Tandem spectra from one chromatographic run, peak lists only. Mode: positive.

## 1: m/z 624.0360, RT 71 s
329.9587 / 4
331.9523 / 3
373.9672 / 6
393.9703 / 6
455.9957 / 5
475.9912 / 12
477.9892 / 4
540.0062 / 10
558.0193 / 10
622.0304 / 100

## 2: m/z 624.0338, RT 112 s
168.0021 / 6
191.9604 / 4
274.9312 / 7
287.9461 / 5
329.9561 / 4
331.9622 / 5
333.9477 / 4
393.9709 / 10
413.9732 / 11
415.9727 / 6
475.9899 / 5
477.9920 / 10
540.0060 / 19
541.0233 / 6
558.0151 / 10
622.0272 / 100
624.0361 / 5

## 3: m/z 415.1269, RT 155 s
121.0642 / 24
148.0747 / 8
159.0802 / 8
160.0766 / 8
186.0899 / 15
187.0865 / 9
204.0984 / 8
215.1195 / 6
222.1103 / 7
229.0951 / 8
231.1121 / 40
247.1090 / 8
249.1234 / 11
291.1324 / 7
326.0964 / 5
337.0985 / 10
361.1411 / 6
362.1240 / 6
379.1498 / 41
415.1268 / 100

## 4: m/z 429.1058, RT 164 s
105.0684 / 7
121.0648 / 39
133.0648 / 16
145.0624 / 7
147.0794 / 13
150.0929 / 13
159.0653 / 15
160.0762 / 10
161.0849 / 8
174.0913 / 64
175.0758 / 9
185.1127 / 13
202.0855 / 100
203.0877 / 10
204.0995 / 7
245.0902 / 38
247.1075 / 17
263.1034 / 24
393.1281 / 47
394.1307 / 12
427.1926 / 9
429.1042 / 48

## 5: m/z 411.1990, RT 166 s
170.1199 / 12
185.1137 / 11
186.0880 / 5
199.1435 / 13
202.0313 / 8
203.0736 / 6
219.0553 / 8
220.0386 / 5
222.1135 / 5
235.0545 / 7
236.0387 / 7
254.0452 / 9
261.1274 / 6
305.1573 / 9
311.1341 / 7
368.1303 / 7
376.1326 / 7
392.2229 / 8
394.2316 / 7
395.1923 / 5
409.2017 / 6
411.1968 / 100

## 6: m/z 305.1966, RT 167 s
120.0396 / 5
130.0653 / 10
131.0668 / 5
145.1039 / 8
155.0783 / 5
157.0892 / 6
158.0601 / 59
159.0637 / 8
170.0940 / 8
172.1107 / 17
199.1214 / 60
200.1066 / 42
201.1142 / 8
214.1309 / 5
217.1329 / 6
242.1261 / 20
256.1664 / 7
259.1561 / 13
289.1136 / 5
289.2164 / 7
303.1277 / 5
305.1972 / 100

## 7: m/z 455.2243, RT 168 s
128.1422 / 5
134.1007 / 5
137.0448 / 4
154.1222 / 8
162.0863 / 5
185.1664 / 4
186.1451 / 5
187.1508 / 5
200.1432 / 4
204.1057 / 5
206.0836 / 4
213.1604 / 4
218.1201 / 4
241.0973 / 6
259.1171 / 5
261.1275 / 6
292.1537 / 5
305.1584 / 7
325.1574 / 5
349.1826 / 13
419.2217 / 4
455.2237 / 100

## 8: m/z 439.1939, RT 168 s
121.0651 / 10
137.0455 / 12
138.0908 / 8
161.0579 / 8
183.1154 / 8
185.1146 / 16
191.1013 / 8
197.1246 / 10
203.1028 / 8
207.1178 / 6
216.0996 / 6
225.1693 / 6
266.1964 / 6
305.1566 / 88
306.1617 / 12
319.9131 / 7
361.2092 / 6
378.1558 / 8
392.9266 / 10
407.1420 / 11
437.2272 / 8
439.1957 / 100

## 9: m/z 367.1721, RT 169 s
109.0978 / 6
131.1164 / 3
133.0988 / 6
138.0902 / 7
139.0360 / 5
143.1160 / 3
145.1002 / 5
170.1189 / 6
173.0350 / 4
180.0269 / 4
185.1643 / 3
189.1262 / 5
205.0848 / 5
261.1302 / 92
262.1349 / 6
286.2101 / 4
320.1945 / 3
365.1099 / 4
365.1851 / 5
365.2338 / 4
365.2665 / 4
367.1730 / 100

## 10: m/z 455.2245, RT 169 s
107.0869 / 7
137.0462 / 8
145.1048 / 3
147.0795 / 4
150.0893 / 5
170.1222 / 8
175.0706 / 3
199.1466 / 4
207.0652 / 7
221.0975 / 4
251.1617 / 4
254.0587 / 4
254.1008 / 3
303.1040 / 6
305.1590 / 5
349.1821 / 25
350.1840 / 5
356.1275 / 5
378.2466 / 3
435.2894 / 4
436.1696 / 3
455.2240 / 100

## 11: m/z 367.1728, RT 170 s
137.0471 / 8
137.0994 / 4
138.0900 / 9
139.0667 / 4
152.0703 / 5
155.0875 / 4
170.1150 / 11
185.1655 / 6
188.0543 / 6
194.0929 / 4
213.1588 / 6
261.1300 / 80
262.1369 / 4
304.1827 / 3
347.1680 / 4
349.1745 / 5
350.2068 / 4
365.1357 / 4
365.1971 / 7
365.2290 / 6
365.2770 / 3
367.1723 / 100

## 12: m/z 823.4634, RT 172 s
100.1120 / 11
113.0160 / 34
114.0249 / 17
138.0905 / 24
154.1228 / 51
165.1031 / 22
170.1179 / 74
186.1469 / 17
193.0406 / 13
260.1653 / 14
292.1900 / 16
713.5011 / 12
714.4936 / 16
731.4161 / 20
745.5225 / 18
746.5239 / 34
747.5354 / 12
804.4866 / 15
819.5183 / 31
820.5166 / 29
821.5237 / 20
823.4634 / 100

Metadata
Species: Cyanobacteria
MS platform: maXis
Project: Cyanobacteria Plate 32 33 34
